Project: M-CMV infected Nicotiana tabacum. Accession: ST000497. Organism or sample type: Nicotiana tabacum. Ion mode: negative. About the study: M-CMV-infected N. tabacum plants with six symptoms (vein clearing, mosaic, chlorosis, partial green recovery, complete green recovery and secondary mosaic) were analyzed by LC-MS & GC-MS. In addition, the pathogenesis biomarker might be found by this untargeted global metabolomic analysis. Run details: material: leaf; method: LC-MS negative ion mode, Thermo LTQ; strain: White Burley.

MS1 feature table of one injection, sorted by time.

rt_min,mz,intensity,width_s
5.13,291.4,5.6e5,1
5.13,309.2,2.0e5,2
5.13,529.3,4.7e4,2
5.13,194.2,1.1e4,2
5.14,293.2,2.6e6,2
5.14,677.1,1.4e4,2
5.14,315.4,3.3e4,2
5.15,311.4,6.4e4,2
5.15,277.2,1.1e4,3
5.16,185.1,3.0e4,7
5.16,271.3,2.8e4,2
5.16,607.1,1.8e4,2
5.17,449.4,1.0e4,2
5.19,315.4,7.7e4,1
5.19,313.3,2.6e4,6
5.19,381.3,1.4e4,4
5.19,314.5,1.1e4,2
5.20,321.2,2.8e5,2
5.20,263.3,2.3e4,3
5.21,311.3,1.3e5,2
5.21,456.7,6.0e4,1
5.21,412.9,2.3e4,3
5.21,337.2,2.1e4,2
5.21,351.2,1.5e4,2
5.21,635.3,1.1e4,3
5.22,295.3,1.1e6,2
5.22,293.3,3.5e5,2
5.22,691.4,3.3e4,2
5.22,383.2,2.8e4,2
5.22,633.1,3.2e4,2
5.22,319.3,1.2e4,5
5.22,281.4,1.0e4,5
5.23,285.4,2.2e4,2
5.23,240.3,1.4e4,3
5.24,593.2,2.6e4,2
5.24,222.4,2.0e4,1
5.25,621.1,2.8e5,2
5.25,199.2,1.8e5,2
5.25,473.5,1.2e4,2
5.27,337.3,4.1e4,2
5.27,529.4,1.9e4,2
5.28,295.3,3.0e5,3
5.28,385.1,2.0e4,2
5.28,307.4,1.4e4,3
5.28,297.3,1.7e5,5
5.28,277.3,5.3e4,2
5.28,269.3,3.9e4,2
5.28,593.1,2.7e4,1
5.28,338.8,1.9e4,1
5.29,249.3,7.3e4,1
5.29,579.1,1.9e4,2
5.29,415.4,1.9e4,2
5.29,417.5,1.2e4,2
5.30,265.2,2.8e5,1
5.30,663.1,3.3e4,2
5.30,596.9,1.3e4,2
5.30,329.3,1.1e4,4
5.30,928.7,1.0e4,2
5.31,326.9,7.8e4,2
5.31,900.9,6.2e4,2
5.31,365.4,1.8e4,2
5.31,359.0,1.7e4,2
5.31,92.3,1.1e4,10
5.31,635.2,7.7e5,2
5.31,321.3,9.9e4,1
5.31,932.9,1.6e4,2
5.31,551.2,1.6e4,2
5.31,227.3,1.4e4,4
5.31,818.7,1.2e4,14
5.32,269.3,5.4e4,1
5.32,238.4,2.1e4,2
5.32,243.3,2.0e4,2
5.32,633.7,1.3e4,4
5.32,671.3,1.1e4,2
5.33,449.5,1.9e4,2
5.33,213.2,2.4e7,2
5.33,426.9,2.3e6,2
5.33,815.7,2.9e5,11
5.33,259.0,3.9e4,2
5.33,338.3,1.1e4,1
5.33,334.4,1.0e4,4
5.34,291.3,2.6e4,2
5.34,271.3,1.5e4,2
5.35,293.3,1.3e5,2
5.35,299.4,4.9e4,2
5.35,887.1,1.0e4,4
5.35,297.3,1.3e5,2
5.35,593.3,7.5e4,2
5.35,211.2,1.3e4,3
5.36,677.1,8.5e4,3
5.36,263.3,1.2e4,2
5.36,989.0,1.1e4,2
5.37,311.3,2.0e5,2
5.37,372.9,7.2e4,2
5.37,309.3,7.1e4,2
5.37,677.0,4.1e4,3
5.38,577.5,1.1e5,3
5.38,657.4,1.3e4,2
5.38,627.6,1.2e4,2
5.38,267.2,1.1e4,3
5.38,235.2,1.1e4,3
5.38,269.3,8.5e4,2
5.38,887.3,1.5e4,3
5.40,254.5,9.0e6,2
5.40,253.5,2.0e6,1
5.40,509.4,4.8e5,1
5.40,252.5,2.9e5,1
5.40,508.4,2.3e5,1
5.40,431.3,1.0e5,3
5.40,507.5,7.8e4,1
5.40,353.4,5.0e4,2
5.40,641.6,3.4e4,2
5.40,419.4,1.9e4,2
5.40,300.2,1.6e4,2
5.40,352.3,1.5e4,2
5.40,700.7,1.4e4,2
5.40,675.1,1.3e4,2
5.40,368.6,1.1e4,2
5.40,239.4,1.0e4,2
5.40,505.4,4.9e4,2
5.40,506.4,2.9e4,2
5.41,635.0,3.0e4,2
5.41,369.3,1.1e4,2
5.41,725.6,1.0e4,3
5.42,227.3,2.6e5,2
5.42,655.6,6.9e4,2
5.42,397.3,2.9e4,2
5.42,739.6,1.4e4,2
5.42,473.6,1.2e4,3
5.42,277.3,1.9e6,2
5.42,295.3,7.2e4,2
5.42,485.2,4.2e4,2
5.42,888.3,1.3e4,4
5.42,187.2,1.0e4,3
5.43,595.5,4.5e4,1
5.43,441.4,1.5e4,2
5.43,520.3,1.2e4,1
5.44,325.3,2.8e5,2
5.44,669.6,9.7e4,3
5.44,386.9,6.7e4,2
5.44,656.6,3.1e4,3
5.44,297.4,2.7e4,2
5.44,334.5,2.1e4,3
5.44,386.2,2.0e4,2
5.44,663.2,1.7e4,2
5.44,529.5,1.3e4,2
5.44,265.3,1.2e4,2
5.44,409.1,1.0e4,2
5.44,476.5,1.9e4,2
5.44,667.5,1.4e4,7
5.45,293.3,1.3e5,2
5.45,579.5,4.0e4,2
5.45,321.3,2.7e4,3
5.45,867.3,1.7e4,2
5.45,379.4,1.4e4,2
5.45,411.5,1.1e4,2
5.45,253.3,1.8e5,2
5.45,171.1,2.9e4,2
5.45,942.5,1.3e4,11
5.46,485.3,4.1e4,2
5.46,301.4,4.0e4,2
5.46,683.7,2.4e4,2
5.46,681.6,2.3e4,2
5.46,671.6,1.3e4,3
5.47,595.4,4.2e4,2
5.47,793.7,3.5e4,8
5.47,653.4,1.1e4,2
5.47,271.3,6.3e5,2
5.47,433.3,2.5e5,2
5.47,507.4,4.1e4,2
5.47,941.4,2.1e4,11
5.48,695.6,3.3e4,2
5.49,241.4,1.3e5,2
5.49,369.4,1.1e4,2
5.49,407.2,1.0e4,5
5.50,481.4,1.4e5,2
5.50,886.7,1.3e4,3
5.50,474.4,1.2e4,2
5.50,448.5,1.2e4,4
5.50,370.5,1.2e4,2
5.50,783.7,1.0e4,3
5.50,279.3,1.1e6,2
5.50,339.3,1.6e5,2
5.50,400.9,4.0e4,2
5.50,841.7,2.4e4,6
5.50,291.4,1.6e4,2
5.50,558.7,1.5e4,2
5.51,483.4,2.2e5,2
5.51,675.4,1.8e5,2
5.51,709.6,1.0e4,4
5.52,555.4,2.0e5,2
5.52,112.0,5.1e4,188
5.52,337.4,3.5e4,2
5.52,298.4,1.8e4,3
5.52,205.3,1.1e5,2
5.52,253.3,1.1e5,2
5.52,751.5,1.0e4,10
5.53,447.5,3.9e4,3
5.53,321.4,1.9e4,2
5.53,485.5,1.8e4,3
